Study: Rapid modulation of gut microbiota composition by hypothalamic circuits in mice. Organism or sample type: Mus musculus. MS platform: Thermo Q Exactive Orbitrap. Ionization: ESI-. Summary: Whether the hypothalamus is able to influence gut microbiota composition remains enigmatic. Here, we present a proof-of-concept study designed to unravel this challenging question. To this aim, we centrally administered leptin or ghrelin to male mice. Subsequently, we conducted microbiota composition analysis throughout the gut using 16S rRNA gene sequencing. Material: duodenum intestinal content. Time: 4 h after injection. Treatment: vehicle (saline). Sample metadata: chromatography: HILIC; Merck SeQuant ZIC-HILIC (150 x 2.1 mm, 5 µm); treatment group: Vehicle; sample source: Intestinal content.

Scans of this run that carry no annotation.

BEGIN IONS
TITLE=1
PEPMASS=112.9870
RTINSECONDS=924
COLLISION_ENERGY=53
68.9958 100
112.9868 4
END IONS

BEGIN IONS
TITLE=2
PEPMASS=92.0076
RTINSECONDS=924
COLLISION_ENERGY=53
65.0642 97
88.5851 100
END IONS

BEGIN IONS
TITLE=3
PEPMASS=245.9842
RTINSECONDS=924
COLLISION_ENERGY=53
50.0898 1
55.7885 1
59.8502 1
61.9883 100
66.2067 1
66.8067 1
68.9960 2
88.7914 1
END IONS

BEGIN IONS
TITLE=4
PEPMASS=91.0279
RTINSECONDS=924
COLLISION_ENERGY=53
58.4476 75
68.4818 100
69.1875 80
70.3931 100
END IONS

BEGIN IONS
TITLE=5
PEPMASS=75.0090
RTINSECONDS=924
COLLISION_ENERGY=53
61.3876 11
75.0091 100
END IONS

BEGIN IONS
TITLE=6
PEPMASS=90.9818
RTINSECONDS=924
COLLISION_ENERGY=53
51.7930 87
55.1771 89
55.8385 87
58.8074 79
59.3341 92
60.0701 90
63.0509 100
65.5741 98
83.3072 92
86.2731 93
END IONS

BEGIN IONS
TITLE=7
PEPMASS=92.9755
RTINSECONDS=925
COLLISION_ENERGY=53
54.3919 62
64.8195 74
65.0146 100
80.2362 67
87.5359 87
END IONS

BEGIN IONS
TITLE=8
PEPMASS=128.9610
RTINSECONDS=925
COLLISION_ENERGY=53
50.8140 11
66.6429 13
84.9434 100
END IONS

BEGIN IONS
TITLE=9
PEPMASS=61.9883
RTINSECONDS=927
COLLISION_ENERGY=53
61.9883 100
END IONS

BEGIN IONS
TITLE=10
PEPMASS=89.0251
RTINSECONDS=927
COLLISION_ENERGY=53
65.7694 2
71.0141 3
87.0093 3
89.0251 100
END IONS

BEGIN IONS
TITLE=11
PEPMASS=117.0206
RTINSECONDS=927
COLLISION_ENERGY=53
73.0297 100
82.8668 10
91.9921 10
99.9267 11
117.0209 16
END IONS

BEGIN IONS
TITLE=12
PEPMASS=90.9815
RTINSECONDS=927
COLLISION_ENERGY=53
52.6350 93
63.0315 92
80.5918 100
END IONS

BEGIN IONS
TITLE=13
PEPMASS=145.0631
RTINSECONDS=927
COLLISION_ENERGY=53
59.8274 68
63.0224 70
66.1267 74
75.1667 70
76.4675 70
91.9927 99
105.6611 77
111.2706 100
128.3717 75
130.8880 81
END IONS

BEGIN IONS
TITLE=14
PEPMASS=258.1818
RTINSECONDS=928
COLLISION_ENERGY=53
60.3572 48
63.2314 45
68.3930 52
69.7422 47
91.9929 100
100.9356 60
END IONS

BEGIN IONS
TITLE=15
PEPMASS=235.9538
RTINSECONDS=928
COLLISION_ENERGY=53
61.9884 100
91.9914 7
207.9614 6
223.0344 6
END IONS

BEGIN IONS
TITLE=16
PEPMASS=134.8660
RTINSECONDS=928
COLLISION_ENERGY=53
50.0106 6
50.9710 6
65.0144 48
66.0099 18
89.0251 29
91.9918 32
92.0261 100
134.8669 47
END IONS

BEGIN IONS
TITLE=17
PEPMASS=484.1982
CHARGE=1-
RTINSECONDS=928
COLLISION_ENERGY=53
63.0656 70
91.9919 94
107.0500 69
129.1053 100
184.8556 74
212.0361 77
END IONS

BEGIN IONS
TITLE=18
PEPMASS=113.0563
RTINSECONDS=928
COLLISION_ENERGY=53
68.9959 100
113.0568 2
END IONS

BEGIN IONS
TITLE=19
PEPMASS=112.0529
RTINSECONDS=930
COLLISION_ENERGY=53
58.9568 1
63.0012 1
91.9901 1
96.8685 1
112.0531 100
END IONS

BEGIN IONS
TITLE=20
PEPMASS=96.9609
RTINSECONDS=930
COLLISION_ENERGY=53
78.9594 13
79.9578 40
91.9930 2
96.9610 100
END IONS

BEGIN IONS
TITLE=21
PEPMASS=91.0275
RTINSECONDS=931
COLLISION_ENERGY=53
55.0814 100
END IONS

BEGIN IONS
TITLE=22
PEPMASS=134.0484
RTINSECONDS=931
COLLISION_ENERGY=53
59.0676 17
92.0268 35
107.0380 46
134.0486 100
END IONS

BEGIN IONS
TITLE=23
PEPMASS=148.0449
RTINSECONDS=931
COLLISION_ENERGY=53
59.9039 52
61.9885 100
63.0169 64
75.0722 65
83.9690 60
108.1298 76
END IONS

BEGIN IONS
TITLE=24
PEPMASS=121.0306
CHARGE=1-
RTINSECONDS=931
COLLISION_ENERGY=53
91.9889 14
91.9936 14
121.0308 100
END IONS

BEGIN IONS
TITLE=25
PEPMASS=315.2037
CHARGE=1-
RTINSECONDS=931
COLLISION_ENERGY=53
66.0485 40
91.9885 67
91.9938 100
142.9662 47
207.1783 52
315.2054 62
END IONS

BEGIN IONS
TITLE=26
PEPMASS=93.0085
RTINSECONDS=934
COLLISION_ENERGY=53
55.3384 61
56.8502 65
60.3485 72
60.7000 64
65.0145 100
79.0516 71
80.6594 87
END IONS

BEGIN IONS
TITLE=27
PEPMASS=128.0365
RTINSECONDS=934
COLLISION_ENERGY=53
56.9048 6
72.9633 6
91.9959 7
128.0369 100
END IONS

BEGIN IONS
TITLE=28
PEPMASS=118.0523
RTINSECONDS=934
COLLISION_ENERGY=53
72.0093 46
74.0250 100
91.9913 21
118.0526 34
END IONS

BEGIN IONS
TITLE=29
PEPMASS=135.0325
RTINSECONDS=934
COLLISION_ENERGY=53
58.0720 6
65.0145 45
66.0098 20
68.0295 6
75.0094 6
89.0251 19
92.0261 100
135.0324 62
END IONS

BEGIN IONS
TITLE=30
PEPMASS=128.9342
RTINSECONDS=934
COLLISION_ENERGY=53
69.0817 10
74.9498 12
84.9436 100
85.1096 11
91.9926 21
102.0499 13
END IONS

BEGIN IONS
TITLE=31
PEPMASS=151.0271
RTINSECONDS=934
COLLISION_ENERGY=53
55.3967 47
82.5538 56
86.7185 51
88.7566 55
91.1942 49
91.9918 94
93.2811 48
94.6141 48
108.0218 81
151.0281 100
END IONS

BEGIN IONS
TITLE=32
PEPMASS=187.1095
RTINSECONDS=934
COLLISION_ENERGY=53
51.6451 71
58.4788 70
85.2678 93
101.2875 78
140.0961 86
149.4423 92
172.4651 100
174.2281 91
END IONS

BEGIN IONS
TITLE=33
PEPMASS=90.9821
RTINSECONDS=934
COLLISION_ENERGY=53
52.1525 72
57.0880 83
57.3492 68
58.5229 78
62.5416 74
64.5820 84
70.4938 100
END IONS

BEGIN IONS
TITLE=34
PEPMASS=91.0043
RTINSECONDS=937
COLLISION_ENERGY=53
54.8199 92
55.1282 99
56.9652 79
67.4698 100
79.7516 90
END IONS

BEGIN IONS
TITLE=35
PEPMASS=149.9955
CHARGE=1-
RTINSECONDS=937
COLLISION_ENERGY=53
56.0146 61
58.9581 65
60.9569 63
67.0766 73
91.9910 82
149.9954 100
END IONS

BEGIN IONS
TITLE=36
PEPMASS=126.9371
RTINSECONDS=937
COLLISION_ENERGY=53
53.3976 8
70.8453 7
82.9465 100
85.8065 9
91.9920 13
END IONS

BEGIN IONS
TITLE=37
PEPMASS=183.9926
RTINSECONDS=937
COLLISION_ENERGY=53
68.9958 100
69.9992 62
112.9872 12
113.9905 23
END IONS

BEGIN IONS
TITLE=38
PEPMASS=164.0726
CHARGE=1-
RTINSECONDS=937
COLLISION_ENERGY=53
50.1403 49
59.9911 46
60.2496 46
69.2235 44
71.2416 52
75.0836 51
82.2397 48
86.4957 56
147.0464 100
END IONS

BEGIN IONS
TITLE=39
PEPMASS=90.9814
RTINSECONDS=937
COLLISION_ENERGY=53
51.0947 77
51.6925 76
54.1269 64
54.8533 74
58.2878 87
72.8803 73
72.9934 100
73.2421 96
74.7359 71
END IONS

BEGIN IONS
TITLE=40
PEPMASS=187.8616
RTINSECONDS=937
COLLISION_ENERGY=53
61.9883 100
91.9920 23
96.8986 15
141.8694 59
159.8796 33
161.0225 16
END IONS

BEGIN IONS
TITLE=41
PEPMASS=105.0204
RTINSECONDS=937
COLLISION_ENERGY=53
59.0139 100
68.0002 10
91.9937 15
105.0207 13
END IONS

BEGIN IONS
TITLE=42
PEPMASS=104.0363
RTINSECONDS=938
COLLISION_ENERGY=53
72.0093 46
74.0251 100
98.9796 31
102.0268 31
104.0363 64
END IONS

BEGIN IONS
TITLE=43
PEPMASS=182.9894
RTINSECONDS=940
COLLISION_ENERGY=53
68.9958 100
112.9871 27
END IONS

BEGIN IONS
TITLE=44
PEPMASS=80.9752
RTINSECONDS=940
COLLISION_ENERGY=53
50.2710 100
END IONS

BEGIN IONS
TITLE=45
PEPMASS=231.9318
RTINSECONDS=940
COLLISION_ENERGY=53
57.8494 14
60.3364 14
83.8614 18
99.9265 100
118.8746 16
226.0367 21
END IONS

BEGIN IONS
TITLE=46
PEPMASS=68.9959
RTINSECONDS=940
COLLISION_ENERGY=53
50.1995 87
54.1875 100
END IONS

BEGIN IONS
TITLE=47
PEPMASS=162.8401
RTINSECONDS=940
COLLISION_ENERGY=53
61.9884 42
90.0661 32
91.9931 38
153.9158 32
162.8404 100
END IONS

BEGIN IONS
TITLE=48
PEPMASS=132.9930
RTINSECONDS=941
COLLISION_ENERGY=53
68.9960 66
71.0140 70
72.9864 11
72.9938 23
115.0050 100
130.0601 9
END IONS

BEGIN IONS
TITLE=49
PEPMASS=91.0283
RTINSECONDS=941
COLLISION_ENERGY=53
55.4467 62
56.7735 65
57.4431 75
75.2021 72
88.6487 100
89.1496 69
END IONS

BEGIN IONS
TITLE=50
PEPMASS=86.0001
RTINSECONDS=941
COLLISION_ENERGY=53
54.3722 22
56.7406 22
80.2295 28
86.0001 100
END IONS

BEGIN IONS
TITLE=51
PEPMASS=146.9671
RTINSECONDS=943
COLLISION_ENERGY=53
61.9883 100
END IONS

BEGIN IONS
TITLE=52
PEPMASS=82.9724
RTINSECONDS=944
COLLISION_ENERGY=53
58.3865 77
63.7996 100
64.4906 84
END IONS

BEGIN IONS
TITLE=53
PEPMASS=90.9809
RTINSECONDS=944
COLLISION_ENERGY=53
52.0476 76
52.4482 83
53.0334 77
87.6913 100
END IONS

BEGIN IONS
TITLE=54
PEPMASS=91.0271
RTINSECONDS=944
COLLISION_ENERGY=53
60.5423 100
END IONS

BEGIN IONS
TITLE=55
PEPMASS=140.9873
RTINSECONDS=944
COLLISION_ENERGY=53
50.9152 63
59.3779 64
66.6426 71
72.7964 79
80.7866 75
91.9929 100
98.8854 76
END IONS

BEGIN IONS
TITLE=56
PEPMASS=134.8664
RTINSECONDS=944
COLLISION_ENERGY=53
52.9996 5
65.0145 46
66.0098 19
87.9576 7
89.0251 20
91.9942 8
92.0262 100
93.9781 6
134.8674 36
END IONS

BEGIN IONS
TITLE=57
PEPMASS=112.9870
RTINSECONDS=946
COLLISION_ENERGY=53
68.9958 100
112.9874 4
END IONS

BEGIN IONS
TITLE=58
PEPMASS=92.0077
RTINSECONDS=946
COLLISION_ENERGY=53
53.2787 92
53.3366 97
55.1779 85
55.4415 92
55.5187 95
65.0536 100
70.2891 98
END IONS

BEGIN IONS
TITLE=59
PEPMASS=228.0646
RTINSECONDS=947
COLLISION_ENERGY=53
57.6515 11
78.9593 100
88.2012 13
99.0946 13
116.5559 10
END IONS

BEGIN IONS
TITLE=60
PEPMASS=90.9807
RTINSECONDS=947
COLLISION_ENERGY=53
66.0276 90
67.4566 100
END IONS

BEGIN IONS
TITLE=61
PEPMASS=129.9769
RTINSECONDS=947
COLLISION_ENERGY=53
52.5204 5
59.1295 5
61.9884 100
88.0412 7
92.2575 7
END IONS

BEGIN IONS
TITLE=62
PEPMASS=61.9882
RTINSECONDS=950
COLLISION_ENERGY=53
61.9883 100
END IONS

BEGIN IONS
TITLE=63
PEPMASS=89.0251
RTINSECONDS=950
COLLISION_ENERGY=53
51.1236 2
63.8473 2
71.0139 3
73.6382 2
86.7695 2
89.0251 100
END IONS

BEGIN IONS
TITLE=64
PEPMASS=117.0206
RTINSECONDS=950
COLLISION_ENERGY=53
65.0080 7
73.0297 100
81.0776 10
82.1140 8
99.9273 14
117.0209 22
END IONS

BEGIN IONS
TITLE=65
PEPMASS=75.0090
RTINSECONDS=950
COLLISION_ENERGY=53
51.5292 9
57.3788 7
75.0091 100
END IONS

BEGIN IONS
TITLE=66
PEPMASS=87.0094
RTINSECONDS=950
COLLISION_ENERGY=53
70.7096 44
77.6208 44
78.0378 43
83.8576 48
87.0095 100
END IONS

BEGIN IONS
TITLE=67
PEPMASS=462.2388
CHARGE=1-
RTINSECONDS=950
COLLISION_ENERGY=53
57.9840 32
74.0250 38
91.9906 100
137.8226 44
289.8160 43
393.3984 45
462.2378 63
END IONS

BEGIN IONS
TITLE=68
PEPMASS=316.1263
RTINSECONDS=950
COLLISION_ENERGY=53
61.9884 100
62.4930 39
101.2917 48
110.0734 52
122.3460 39
124.8082 47
135.3467 43
162.3601 46
164.1503 44
166.7148 48
END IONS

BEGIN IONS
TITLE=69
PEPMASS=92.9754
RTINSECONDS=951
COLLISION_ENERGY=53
54.2976 68
85.5218 80
86.7081 100
90.8128 79
END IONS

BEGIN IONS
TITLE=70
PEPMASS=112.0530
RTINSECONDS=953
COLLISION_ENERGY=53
58.0595 2
60.0317 1
60.9818 2
68.9958 2
91.9911 4
112.0531 100
END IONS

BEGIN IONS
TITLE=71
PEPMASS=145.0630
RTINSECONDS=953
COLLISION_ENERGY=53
60.9267 48
67.9066 56
91.9922 100
101.0733 58
113.9864 58
END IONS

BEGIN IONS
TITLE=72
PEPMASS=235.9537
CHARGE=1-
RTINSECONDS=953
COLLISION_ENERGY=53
56.4720 4
60.2312 4
61.9884 100
72.9054 4
79.0168 4
110.2753 4
112.8048 5
128.3990 4
157.2930 4
160.5401 4
END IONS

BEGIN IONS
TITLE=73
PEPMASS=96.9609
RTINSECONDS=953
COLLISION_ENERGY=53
78.9594 28
79.9578 39
91.9925 7
96.9612 100
END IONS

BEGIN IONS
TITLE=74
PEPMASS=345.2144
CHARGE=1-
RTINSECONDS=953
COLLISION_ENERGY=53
53.3755 38
58.6634 35
59.8091 37
61.4006 43
66.1602 34
69.7164 42
91.9901 100
114.4477 46
214.1954 45
END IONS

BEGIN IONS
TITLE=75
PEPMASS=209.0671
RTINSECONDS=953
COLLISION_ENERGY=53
79.1971 81
97.5964 95
117.9302 100
121.4215 93
END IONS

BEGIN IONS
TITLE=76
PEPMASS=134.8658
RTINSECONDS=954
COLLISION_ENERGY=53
61.9362 5
65.0145 37
66.0098 13
89.0253 17
91.9903 8
92.0262 100
134.8667 32
END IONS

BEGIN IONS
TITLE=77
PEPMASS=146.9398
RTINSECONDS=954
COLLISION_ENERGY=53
61.9883 100
END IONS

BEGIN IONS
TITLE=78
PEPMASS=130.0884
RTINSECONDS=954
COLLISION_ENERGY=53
53.7979 5
55.2340 6
61.9883 100
88.0412 13
93.1712 8
101.2386 6
101.7892 7
115.1542 7
END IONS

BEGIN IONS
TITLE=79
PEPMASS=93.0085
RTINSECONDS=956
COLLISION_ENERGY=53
52.4619 77
55.7260 96
59.3414 92
65.0785 92
71.5872 100
75.2753 88
END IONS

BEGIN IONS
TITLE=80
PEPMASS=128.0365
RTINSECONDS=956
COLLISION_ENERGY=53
57.7115 7
61.5642 7
62.5427 7
81.3619 7
85.4482 7
128.0367 100
END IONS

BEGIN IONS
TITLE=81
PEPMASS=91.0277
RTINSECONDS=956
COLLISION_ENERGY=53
60.0269 85
62.9494 94
62.9962 100
END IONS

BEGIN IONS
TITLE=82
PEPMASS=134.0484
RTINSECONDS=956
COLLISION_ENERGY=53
92.0263 19
99.9769 10
107.0375 27
134.0488 100
END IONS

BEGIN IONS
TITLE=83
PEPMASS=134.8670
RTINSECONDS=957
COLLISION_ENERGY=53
65.0146 47
66.0097 18
75.0092 11
89.0252 32
91.9916 18
92.0261 100
134.8668 48
END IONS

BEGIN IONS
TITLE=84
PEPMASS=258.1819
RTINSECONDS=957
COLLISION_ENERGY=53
59.3931 70
74.3214 81
89.5270 73
90.1490 74
119.0148 71
119.4595 74
128.7515 75
247.5327 100
END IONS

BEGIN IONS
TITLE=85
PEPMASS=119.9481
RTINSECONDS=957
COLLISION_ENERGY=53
52.7953 15
55.8257 16
56.6360 17
61.9883 100
71.1750 18
93.5306 17
100.0957 17
END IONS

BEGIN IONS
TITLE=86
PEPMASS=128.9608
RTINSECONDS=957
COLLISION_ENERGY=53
51.4400 11
53.0760 11
66.7104 11
70.2835 12
71.4952 12
84.9436 100
END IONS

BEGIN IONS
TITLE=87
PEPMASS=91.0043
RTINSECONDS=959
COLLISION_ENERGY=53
65.2642 100
END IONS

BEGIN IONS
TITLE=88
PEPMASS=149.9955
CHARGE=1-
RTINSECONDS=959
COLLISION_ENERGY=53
73.7949 91
82.8075 77
84.9434 93
91.9907 84
94.3471 87
101.8125 85
112.7617 82
116.5115 80
147.5788 95
149.9955 100
END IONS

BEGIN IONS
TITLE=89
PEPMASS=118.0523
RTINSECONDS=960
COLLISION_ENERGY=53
67.9350 19
72.0092 69
74.0249 100
118.0525 38
END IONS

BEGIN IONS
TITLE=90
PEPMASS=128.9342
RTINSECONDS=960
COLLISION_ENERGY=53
55.0292 7
84.9437 100
91.9893 13
111.0075 11
END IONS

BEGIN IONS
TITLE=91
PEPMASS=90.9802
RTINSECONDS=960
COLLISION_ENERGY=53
52.6589 69
70.4158 72
70.5862 73
72.2283 86
72.8344 65
72.9936 100
82.3711 72
82.5139 77
END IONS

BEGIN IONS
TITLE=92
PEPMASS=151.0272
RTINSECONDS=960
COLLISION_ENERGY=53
68.5291 59
91.3174 67
91.9909 74
108.0216 63
148.2695 52
151.0268 100
END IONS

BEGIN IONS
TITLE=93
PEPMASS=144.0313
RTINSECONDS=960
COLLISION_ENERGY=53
54.0367 75
91.6865 94
91.9903 100
END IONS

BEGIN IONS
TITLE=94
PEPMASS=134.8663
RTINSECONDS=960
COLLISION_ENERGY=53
65.0145 32
66.0098 19
89.0252 20
91.9890 9
91.9942 11
92.0262 100
134.8672 43
END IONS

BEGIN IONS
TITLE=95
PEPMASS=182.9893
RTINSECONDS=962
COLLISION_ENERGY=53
68.9958 100
112.9870 27
END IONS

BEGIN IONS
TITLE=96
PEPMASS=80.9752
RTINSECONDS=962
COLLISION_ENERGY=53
55.1965 91
70.1769 100
END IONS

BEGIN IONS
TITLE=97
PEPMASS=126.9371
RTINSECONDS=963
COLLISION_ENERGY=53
51.1447 7
55.9845 7
57.8357 8
61.5503 7
76.4145 7
81.5427 7
82.9465 100
END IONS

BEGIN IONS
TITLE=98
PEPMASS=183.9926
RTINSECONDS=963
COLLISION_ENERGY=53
68.9957 100
69.9992 48
71.0876 6
91.9899 14
112.9868 15
113.9903 18
END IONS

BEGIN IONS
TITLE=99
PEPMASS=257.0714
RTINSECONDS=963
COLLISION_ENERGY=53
53.5892 48
54.6262 56
63.4042 57
74.7526 61
89.7213 67
91.9920 100
176.8614 66
END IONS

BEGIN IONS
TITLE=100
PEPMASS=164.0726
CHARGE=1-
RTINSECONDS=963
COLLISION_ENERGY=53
60.0737 63
66.0094 75
68.0930 73
100.9857 75
147.0465 100
150.8862 87
END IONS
